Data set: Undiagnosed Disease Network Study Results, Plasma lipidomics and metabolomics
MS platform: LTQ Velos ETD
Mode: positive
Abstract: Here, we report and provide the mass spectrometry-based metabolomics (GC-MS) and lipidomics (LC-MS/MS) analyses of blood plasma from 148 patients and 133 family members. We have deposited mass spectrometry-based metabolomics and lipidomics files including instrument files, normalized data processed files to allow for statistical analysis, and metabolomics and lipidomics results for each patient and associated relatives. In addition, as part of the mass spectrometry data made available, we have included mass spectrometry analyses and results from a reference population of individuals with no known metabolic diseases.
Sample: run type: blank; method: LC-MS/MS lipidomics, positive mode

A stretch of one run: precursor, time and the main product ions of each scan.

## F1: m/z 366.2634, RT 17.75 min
139.158  7%, 176.996  7%, 208.178  9%, 226.244  8%, 240.251  15%, 268.253  6%, 279.122  9%, 282.209  19%, 284.355  14%, 288.103  10%, 296.321  9%, 303.054  9%, 306.973  10%, 308.274  14%, 309.314  7%, 320.265  25%, 330.272  15%, 331.358  42%, 338.184  9%, 348.194  59%, 349.309  100%, 358.202  6%

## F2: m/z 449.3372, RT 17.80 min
153.129  8%, 343.163  6%, 349.158  8%, 362.718  10%, 369.288  8%, 375.086  10%, 377.309  5%, 387.250  8%, 389.192  19%, 389.873  7%, 390.873  13%, 393.264  9%, 399.292  6%, 403.411  13%, 405.447  7%, 406.371  7%, 407.276  13%, 408.122  12%, 413.214  6%, 431.311  100%, 432.296  29%, 440.501  26%

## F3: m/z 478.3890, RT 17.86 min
168.037  11%, 297.268  11%, 335.359  10%, 359.146  8%, 391.355  28%, 392.992  9%, 393.949  11%, 404.305  9%, 405.216  10%, 415.133  9%, 418.141  15%, 419.256  20%, 420.215  12%, 432.467  15%, 436.137  10%, 437.187  18%, 442.451  9%, 443.249  15%, 460.232  100%, 461.345  49%, 463.670  8%, 469.657  11%

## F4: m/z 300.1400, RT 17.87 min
101.096  9%, 113.930  10%, 155.162  6%, 169.028  25%, 199.942  19%, 207.144  13%, 208.226  5%, 212.081  18%, 218.122  4%, 222.013  5%, 226.026  23%, 227.266  8%, 236.169  7%, 237.100  7%, 240.107  28%, 254.228  14%, 260.034  19%, 264.188  7%, 268.194  12%, 272.188  22%, 282.171  79%, 283.220  100%

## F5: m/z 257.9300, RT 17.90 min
96.079  6%, 122.080  8%, 123.023  6%, 140.166  5%, 145.021  13%, 157.086  12%, 158.031  6%, 167.163  9%, 168.151  6%, 177.158  9%, 178.048  15%, 197.042  9%, 198.049  32%, 211.789  18%, 215.215  29%, 216.183  19%, 226.173  12%, 230.226  8%, 230.868  9%, 239.289  8%, 240.194  97%, 241.126  100%

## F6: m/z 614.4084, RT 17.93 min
227.129  9%, 415.177  38%, 479.179  6%, 529.048  12%, 553.562  5%, 572.553  5%, 579.321  6%, 585.309  11%, 595.474  8%, 596.372  53%, 597.346  100%

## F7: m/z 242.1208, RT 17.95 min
128.066  8%, 140.019  4%, 140.955  3%, 142.035  5%, 155.999  9%, 158.907  5%, 168.204  3%, 182.000  51%, 186.189  7%, 195.086  3%, 196.228  4%, 197.004  5%, 198.997  4%, 200.104  34%, 201.079  8%, 204.048  6%, 206.217  3%, 207.075  2%, 212.095  4%, 214.230  3%, 224.078  100%, 225.110  29%

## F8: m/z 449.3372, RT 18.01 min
140.927  8%, 146.975  7%, 154.917  9%, 265.247  7%, 267.031  7%, 277.214  9%, 285.038  7%, 312.940  8%, 337.255  7%, 364.107  19%, 365.085  9%, 375.243  8%, 389.257  38%, 390.952  12%, 391.921  9%, 403.130  24%, 405.279  14%, 408.064  8%, 413.321  15%, 431.251  100%, 433.204  9%, 440.519  16%

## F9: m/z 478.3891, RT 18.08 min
167.917  7%, 327.173  5%, 343.216  5%, 349.137  7%, 357.158  9%, 390.421  5%, 391.365  16%, 392.962  15%, 397.408  7%, 415.104  7%, 417.885  10%, 418.777  8%, 419.440  11%, 420.248  12%, 421.123  10%, 432.843  5%, 443.233  7%, 446.142  7%, 460.285  100%, 461.207  55%, 462.297  4%, 469.977  8%

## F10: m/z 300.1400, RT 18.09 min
106.097  21%, 122.963  7%, 143.023  3%, 153.184  8%, 168.103  10%, 174.206  5%, 175.105  20%, 199.126  21%, 208.066  13%, 209.252  17%, 212.102  2%, 227.026  9%, 240.110  17%, 241.259  14%, 246.221  3%, 255.269  13%, 258.228  13%, 264.248  14%, 265.241  29%, 266.968  3%, 282.185  73%, 283.215  100%

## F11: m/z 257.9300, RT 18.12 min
114.097  6%, 114.976  7%, 117.012  9%, 122.110  9%, 129.978  18%, 155.008  6%, 166.956  12%, 182.186  10%, 196.816  10%, 197.972  43%, 198.772  10%, 211.043  8%, 214.914  36%, 216.045  17%, 217.034  5%, 223.001  8%, 229.095  9%, 230.158  14%, 234.953  6%, 239.244  18%, 240.143  47%, 241.189  100%

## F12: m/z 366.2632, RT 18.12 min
95.085  9%, 97.102  8%, 111.116  11%, 211.182  6%, 220.884  6%, 254.947  9%, 262.871  6%, 269.874  6%, 284.294  28%, 311.095  6%, 320.295  100%, 321.299  40%, 324.851  19%, 331.335  15%, 349.348  19%

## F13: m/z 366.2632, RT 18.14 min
88.052  10%, 98.910  5%, 226.192  5%, 236.149  5%, 246.187  5%, 268.251  6%, 278.754  10%, 282.180  8%, 284.283  15%, 306.089  25%, 307.078  10%, 310.292  9%, 313.084  7%, 320.308  42%, 321.286  20%, 322.121  8%, 324.261  9%, 325.056  6%, 330.274  7%, 331.274  17%, 348.280  48%, 349.316  100%

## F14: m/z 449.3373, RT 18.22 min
118.115  96%, 152.179  82%, 160.858  81%, 196.882  96%, 259.889  94%, 276.816  95%, 302.893  78%, 342.869  85%, 419.100  91%, 423.186  100%

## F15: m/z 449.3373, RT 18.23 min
95.019  12%, 111.049  7%, 123.137  6%, 247.172  9%, 267.243  7%, 309.117  6%, 364.022  13%, 365.140  6%, 369.157  9%, 375.308  6%, 389.223  39%, 391.294  25%, 392.951  8%, 403.155  11%, 405.029  6%, 408.175  9%, 413.309  16%, 426.486  12%, 431.389  100%, 432.261  20%, 440.059  22%, 441.112  11%

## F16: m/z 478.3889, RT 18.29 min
339.276  7%, 343.075  8%, 348.251  6%, 349.261  9%, 357.210  7%, 365.072  6%, 391.228  30%, 392.991  10%, 405.318  8%, 414.975  8%, 418.280  14%, 419.248  13%, 420.133  7%, 421.198  6%, 432.396  6%, 437.127  8%, 438.107  7%, 443.224  6%, 446.296  13%, 460.205  100%, 461.284  55%, 469.517  7%

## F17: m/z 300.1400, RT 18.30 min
120.938  3%, 125.091  7%, 127.013  9%, 142.046  4%, 153.183  5%, 159.074  3%, 205.199  6%, 209.097  7%, 210.166  3%, 214.877  6%, 225.172  11%, 226.019  5%, 240.289  9%, 245.100  6%, 256.116  8%, 257.974  8%, 259.020  20%, 264.190  10%, 268.122  14%, 272.071  15%, 282.109  52%, 283.181  100%

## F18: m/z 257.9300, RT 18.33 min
59.042  7%, 74.088  15%, 81.015  11%, 99.027  12%, 104.037  7%, 128.116  12%, 141.133  7%, 161.042  10%, 171.205  7%, 183.233  13%, 196.150  16%, 197.081  20%, 197.985  48%, 208.905  12%, 216.148  26%, 216.963  15%, 225.210  7%, 229.128  6%, 230.213  24%, 239.197  34%, 240.174  73%, 241.179  100%

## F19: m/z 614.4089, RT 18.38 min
227.219  6%, 341.322  4%, 415.237  41%, 467.207  5%, 529.176  7%, 554.297  6%, 555.285  5%, 557.218  5%, 572.400  9%, 573.377  5%, 579.369  14%, 584.400  14%, 585.333  7%, 595.226  7%, 596.349  34%, 597.385  100%

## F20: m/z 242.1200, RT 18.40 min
120.936  6%, 126.085  6%, 149.120  11%, 154.132  6%, 156.025  7%, 171.035  8%, 181.146  16%, 182.151  77%, 183.016  38%, 186.146  10%, 189.188  5%, 196.180  17%, 199.839  100%, 205.255  8%, 207.093  11%, 210.186  5%, 211.170  12%, 213.975  13%, 215.017  8%, 223.171  20%, 224.163  80%, 225.200  46%

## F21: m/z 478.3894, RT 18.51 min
157.144  5%, 167.909  7%, 343.141  13%, 357.136  5%, 358.071  6%, 378.320  5%, 380.895  6%, 391.348  7%, 392.703  13%, 405.147  6%, 413.185  5%, 415.200  8%, 418.071  22%, 418.974  22%, 420.188  18%, 435.886  6%, 437.245  10%, 442.140  7%, 446.270  8%, 460.245  100%, 461.290  61%, 469.265  9%

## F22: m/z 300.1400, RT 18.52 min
78.096  11%, 95.104  6%, 97.076  4%, 114.099  5%, 136.924  3%, 151.863  3%, 154.112  31%, 171.167  35%, 200.137  9%, 225.276  20%, 238.832  9%, 240.168  24%, 241.103  22%, 254.295  16%, 256.066  5%, 265.251  37%, 282.330  62%, 283.240  100%

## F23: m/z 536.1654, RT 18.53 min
147.066  14%, 149.045  50%, 167.056  8%, 221.085  14%, 223.064  11%, 225.044  3%, 239.096  5%, 281.052  100%, 299.062  74%, 326.967  11%, 341.018  16%, 344.977  17%, 355.071  2%, 359.029  12%, 415.038  56%, 503.110  3%

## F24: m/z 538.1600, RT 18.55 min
147.066  25%, 149.045  86%, 150.044  10%, 151.042  23%, 167.056  12%, 221.085  17%, 223.066  13%, 281.052  85%, 282.052  40%, 282.280  16%, 283.049  100%, 299.062  62%, 300.062  33%, 301.059  75%, 328.963  15%, 343.015  20%, 344.977  8%, 346.975  23%, 361.026  17%, 415.037  13%, 416.037  16%, 417.035  98%

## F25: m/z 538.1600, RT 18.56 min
281.052  12%, 282.008  6%, 283.001  13%, 299.112  4%, 301.038  3%, 504.013  3%, 505.035  44%, 519.583  4%, 521.006  100%

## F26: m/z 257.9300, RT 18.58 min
59.058  9%, 72.095  7%, 85.108  7%, 103.134  6%, 109.094  7%, 143.089  8%, 147.121  11%, 156.078  7%, 170.203  12%, 172.922  8%, 183.093  13%, 197.054  14%, 199.218  6%, 211.166  6%, 213.105  14%, 214.964  14%, 216.185  19%, 225.190  7%, 234.937  6%, 239.184  15%, 240.252  85%, 241.099  100%

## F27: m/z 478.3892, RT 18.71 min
167.941  8%, 255.085  5%, 347.046  8%, 357.100  11%, 383.300  5%, 391.225  16%, 392.937  16%, 393.961  5%, 397.120  4%, 415.225  5%, 418.270  9%, 419.169  29%, 420.352  11%, 421.449  8%, 435.326  4%, 436.131  7%, 437.036  6%, 443.371  9%, 446.321  7%, 460.219  100%, 461.283  57%, 469.465  9%

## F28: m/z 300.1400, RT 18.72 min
121.031  3%, 140.957  3%, 156.049  13%, 170.926  5%, 176.926  5%, 199.079  3%, 207.046  6%, 208.100  10%, 231.997  5%, 240.192  9%, 244.131  3%, 257.991  4%, 269.204  2%, 272.253  3%, 282.199  72%, 283.195  100%, 292.919  12%

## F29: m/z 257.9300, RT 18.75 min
81.059  12%, 83.076  6%, 89.024  7%, 93.096  6%, 103.063  6%, 110.109  6%, 117.132  6%, 155.117  6%, 158.054  26%, 165.201  7%, 169.914  11%, 171.069  7%, 183.103  14%, 183.998  14%, 198.129  27%, 216.222  43%, 216.948  10%, 222.131  11%, 230.289  10%, 239.274  29%, 240.282  63%, 241.134  100%

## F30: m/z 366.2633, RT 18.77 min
135.003  5%, 163.088  5%, 170.157  6%, 237.294  5%, 254.158  13%, 265.291  6%, 268.284  6%, 279.095  9%, 280.921  12%, 281.966  6%, 284.339  13%, 303.138  13%, 306.274  25%, 307.100  10%, 310.223  12%, 320.338  33%, 331.334  37%, 336.310  6%, 348.278  46%, 349.356  100%, 350.138  6%, 357.766  6%

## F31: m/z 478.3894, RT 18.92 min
167.940  6%, 342.955  8%, 348.362  14%, 349.060  5%, 357.197  6%, 391.326  17%, 392.904  14%, 393.862  7%, 415.144  5%, 418.323  14%, 419.246  30%, 420.326  14%, 421.311  6%, 432.426  5%, 436.113  7%, 437.013  7%, 438.084  8%, 443.339  8%, 446.302  7%, 459.375  12%, 460.252  100%, 461.263  57%

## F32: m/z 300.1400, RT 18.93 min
99.051  9%, 113.893  12%, 121.032  9%, 123.101  3%, 164.913  11%, 209.237  5%, 212.200  7%, 213.179  6%, 215.116  3%, 215.831  23%, 240.255  6%, 253.944  4%, 258.095  13%, 265.123  6%, 272.313  11%, 282.232  58%, 283.300  100%

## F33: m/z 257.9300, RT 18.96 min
80.953  12%, 85.092  7%, 102.983  9%, 107.095  6%, 111.116  7%, 116.014  7%, 129.039  9%, 173.125  11%, 178.218  10%, 183.130  20%, 184.191  10%, 186.092  6%, 197.111  8%, 198.102  19%, 211.180  9%, 215.054  16%, 216.064  18%, 223.124  11%, 238.183  7%, 239.170  15%, 240.222  100%, 241.221  40%

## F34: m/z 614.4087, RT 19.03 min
341.321  8%, 357.110  4%, 415.222  45%, 484.388  4%, 529.080  20%, 530.000  8%, 551.451  4%, 552.450  4%, 553.956  4%, 556.398  10%, 557.409  5%, 572.426  6%, 579.362  16%, 584.337  9%, 585.403  4%, 595.671  8%, 596.478  28%, 597.426  100%, 598.557  5%

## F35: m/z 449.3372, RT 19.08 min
214.090  98%, 232.763  90%, 244.950  94%, 308.754  100%, 374.328  93%, 431.404  99%

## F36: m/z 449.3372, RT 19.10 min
339.384  4%, 345.124  6%, 361.414  8%, 364.069  9%, 365.156  5%, 375.179  5%, 386.186  5%, 389.131  26%, 390.158  12%, 391.368  22%, 393.322  7%, 403.434  7%, 407.482  5%, 408.121  9%, 413.419  14%, 430.439  12%, 431.365  100%, 432.350  9%, 433.205  5%, 438.440  7%, 440.354  10%, 441.012  5%

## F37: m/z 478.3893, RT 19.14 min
293.216  6%, 297.281  6%, 335.205  9%, 341.889  8%, 343.151  10%, 352.191  7%, 357.114  11%, 359.129  5%, 390.292  7%, 391.314  29%, 393.064  10%, 397.008  8%, 405.166  6%, 418.014  14%, 419.140  45%, 420.181  26%, 423.122  7%, 433.306  5%, 436.406  14%, 460.161  100%, 461.334  55%, 462.562  6%

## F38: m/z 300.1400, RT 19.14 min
125.110  30%, 132.987  8%, 136.116  9%, 148.089  5%, 162.078  12%, 167.997  10%, 189.036  5%, 198.108  3%, 200.222  7%, 201.974  12%, 220.211  6%, 240.199  45%, 245.191  12%, 258.800  24%, 270.327  14%, 281.212  44%, 282.169  78%, 283.274  100%, 283.904  11%

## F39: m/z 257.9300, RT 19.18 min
104.090  17%, 104.908  12%, 107.124  11%, 123.043  14%, 129.084  21%, 137.053  10%, 145.105  7%, 148.154  14%, 163.048  26%, 183.183  26%, 187.120  7%, 200.214  23%, 210.866  6%, 212.249  8%, 213.983  6%, 215.105  20%, 217.193  11%, 225.240  11%, 230.237  20%, 239.209  21%, 240.128  100%, 241.236  73%

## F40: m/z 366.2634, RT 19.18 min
95.086  11%, 111.023  8%, 111.116  10%, 284.296  24%, 320.295  100%, 321.298  44%, 324.850  18%, 331.336  18%, 340.235  8%, 349.346  21%

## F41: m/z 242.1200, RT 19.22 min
98.040  9%, 111.071  7%, 127.893  16%, 159.003  9%, 168.112  6%, 170.990  16%, 178.222  18%, 178.910  22%, 180.222  16%, 181.210  18%, 182.148  89%, 183.101  26%, 196.216  31%, 196.968  12%, 198.210  10%, 200.084  84%, 201.078  20%, 201.944  6%, 210.108  10%, 215.112  10%, 224.173  90%, 225.195  100%

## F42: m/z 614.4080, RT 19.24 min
133.028  4%, 227.149  5%, 341.246  9%, 415.283  39%, 479.215  5%, 529.103  12%, 551.205  5%, 554.258  6%, 556.314  6%, 567.380  4%, 572.258  7%, 575.050  4%, 579.320  17%, 584.362  10%, 585.362  6%, 595.517  6%, 596.396  37%, 597.377  100%, 605.709  4%

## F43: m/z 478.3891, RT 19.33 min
119.988  7%, 133.862  7%, 137.133  10%, 164.181  7%, 164.921  14%, 167.994  100%, 251.861  6%, 253.152  6%, 343.132  16%, 358.151  16%, 460.235  13%

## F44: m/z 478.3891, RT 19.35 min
167.976  8%, 241.156  7%, 261.305  5%, 337.368  6%, 343.133  10%, 357.121  7%, 391.249  29%, 392.917  8%, 393.937  5%, 405.194  9%, 414.877  11%, 415.794  6%, 418.193  21%, 419.129  26%, 420.216  28%, 433.532  11%, 436.346  11%, 437.226  10%, 446.279  11%, 460.194  100%, 461.224  75%, 470.030  14%

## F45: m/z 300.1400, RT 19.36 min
100.128  13%, 167.943  17%, 200.133  41%, 209.034  15%, 210.036  17%, 239.034  7%, 240.163  42%, 241.213  11%, 242.159  10%, 247.929  28%, 253.012  42%, 255.248  9%, 258.322  33%, 272.328  10%, 283.197  100%, 284.091  13%

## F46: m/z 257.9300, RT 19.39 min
109.034  53%, 122.991  16%, 137.125  15%, 141.924  20%, 147.120  35%, 155.121  23%, 161.055  19%, 163.117  17%, 166.035  38%, 187.201  18%, 193.033  21%, 197.075  16%, 198.148  30%, 201.210  24%, 212.197  33%, 215.118  73%, 217.074  19%, 221.796  12%, 230.077  15%, 239.264  39%, 240.164  60%, 241.192  100%

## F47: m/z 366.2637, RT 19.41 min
111.051  7%, 165.002  6%, 192.194  9%, 200.069  7%, 239.046  7%, 243.045  6%, 254.289  7%, 279.190  8%, 281.133  8%, 282.255  7%, 295.198  6%, 306.193  23%, 307.066  14%, 308.002  6%, 309.314  14%, 320.225  36%, 321.275  20%, 330.210  13%, 336.894  12%, 338.325  9%, 348.296  87%, 349.323  100%

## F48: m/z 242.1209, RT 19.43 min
72.093  3%, 81.013  3%, 107.110  3%, 109.085  2%, 112.025  5%, 127.107  3%, 135.046  3%, 137.117  3%, 151.096  3%, 156.114  16%, 157.161  3%, 160.043  4%, 169.216  6%, 182.043  36%, 182.921  13%, 186.014  4%, 200.095  39%, 201.139  7%, 206.229  18%, 224.093  100%, 225.171  44%

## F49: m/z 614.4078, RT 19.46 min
176.991  4%, 227.214  5%, 309.271  3%, 341.217  6%, 415.138  34%, 479.137  4%, 529.089  13%, 550.658  4%, 551.394  8%, 554.322  7%, 555.292  4%, 557.410  5%, 558.370  4%, 572.296  4%, 578.518  7%, 579.323  14%, 584.316  6%, 585.384  8%, 595.523  17%, 596.475  32%, 597.357  100%

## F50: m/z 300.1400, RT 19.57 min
128.059  6%, 153.012  7%, 155.204  10%, 168.180  5%, 169.017  22%, 181.080  4%, 195.951  7%, 196.942  14%, 207.237  21%, 215.210  9%, 218.087  17%, 236.264  21%, 240.277  25%, 242.226  15%, 243.284  10%, 260.011  6%, 265.069  24%, 270.125  40%, 272.301  4%, 282.303  56%, 283.205  100%, 286.086  13%

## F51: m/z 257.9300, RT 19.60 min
59.069  12%, 103.006  12%, 123.056  14%, 137.165  9%, 155.888  13%, 165.133  7%, 176.171  9%, 179.077  9%, 183.147  28%, 198.227  16%, 199.153  21%, 200.133  11%, 202.147  11%, 214.961  47%, 216.105  21%, 217.026  25%, 218.193  8%, 226.107  31%, 229.285  10%, 240.121  100%, 241.156  37%, 242.234  16%

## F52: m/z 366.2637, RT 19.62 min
123.072  13%, 140.103  6%, 183.976  6%, 195.054  4%, 212.138  4%, 240.248  7%, 268.262  7%, 279.195  11%, 281.116  13%, 282.227  10%, 293.003  5%, 301.003  4%, 306.233  12%, 307.092  7%, 308.116  11%, 320.348  20%, 321.326  11%, 324.254  7%, 331.395  34%, 338.348  5%, 348.340  73%, 349.249  100%

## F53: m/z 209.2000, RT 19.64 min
139.119  8%, 148.974  100%, 153.154  3%, 163.189  3%, 166.973  57%, 173.152  2%, 182.036  12%, 190.980  92%

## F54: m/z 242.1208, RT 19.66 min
95.081  7%, 101.020  7%, 122.105  19%, 124.165  9%, 130.157  12%, 141.037  6%, 143.132  19%, 144.082  11%, 164.096  7%, 169.085  7%, 181.029  9%, 182.169  56%, 183.137  25%, 188.092  14%, 196.170  43%, 199.960  83%, 206.202  9%, 211.176  8%, 214.184  10%, 223.222  47%, 224.282  100%, 225.135  73%

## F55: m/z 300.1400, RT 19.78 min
81.047  4%, 97.105  4%, 111.950  8%, 116.970  7%, 158.194  3%, 184.118  2%, 228.198  12%, 239.939  10%, 241.110  9%, 241.984  14%, 243.276  4%, 244.037  6%, 245.153  5%, 254.144  16%, 258.804  33%, 263.933  18%, 265.123  8%, 276.991  10%, 282.099  54%, 283.123  100%

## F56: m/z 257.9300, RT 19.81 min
71.067  7%, 85.075  11%, 87.931  6%, 104.120  6%, 152.974  12%, 159.047  12%, 163.124  16%, 166.145  10%, 168.140  9%, 187.191  37%, 188.206  19%, 198.157  29%, 199.121  8%, 200.164  8%, 215.012  24%, 216.072  25%, 217.156  13%, 223.145  21%, 228.119  7%, 230.239  16%, 240.189  62%, 241.173  100%

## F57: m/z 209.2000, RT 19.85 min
100.118  3%, 139.138  9%, 148.989  100%, 166.961  50%, 182.218  5%, 190.928  81%, 192.047  3%

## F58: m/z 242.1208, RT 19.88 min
81.072  13%, 95.120  5%, 98.087  5%, 141.156  5%, 146.174  7%, 149.012  7%, 153.088  7%, 164.085  11%, 169.116  10%, 173.086  10%, 182.190  28%, 183.203  13%, 184.113  9%, 188.052  5%, 196.196  12%, 199.954  64%, 207.181  11%, 210.112  17%, 214.079  10%, 223.119  5%, 224.208  100%, 225.143  42%

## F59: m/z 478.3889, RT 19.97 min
91.900  5%, 163.110  7%, 163.794  6%, 164.921  19%, 167.994  100%, 304.205  6%, 343.131  12%, 358.151  14%, 439.065  7%, 460.231  13%

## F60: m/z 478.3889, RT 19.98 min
167.856  10%, 279.201  7%, 343.135  10%, 357.171  5%, 391.266  8%, 392.879  15%, 417.998  18%, 419.139  36%, 420.132  12%, 420.858  11%, 432.412  5%, 433.370  6%, 435.205  6%, 436.304  7%, 442.434  5%, 443.249  5%, 446.281  6%, 456.229  6%, 459.344  7%, 460.286  100%, 461.228  53%, 470.351  6%
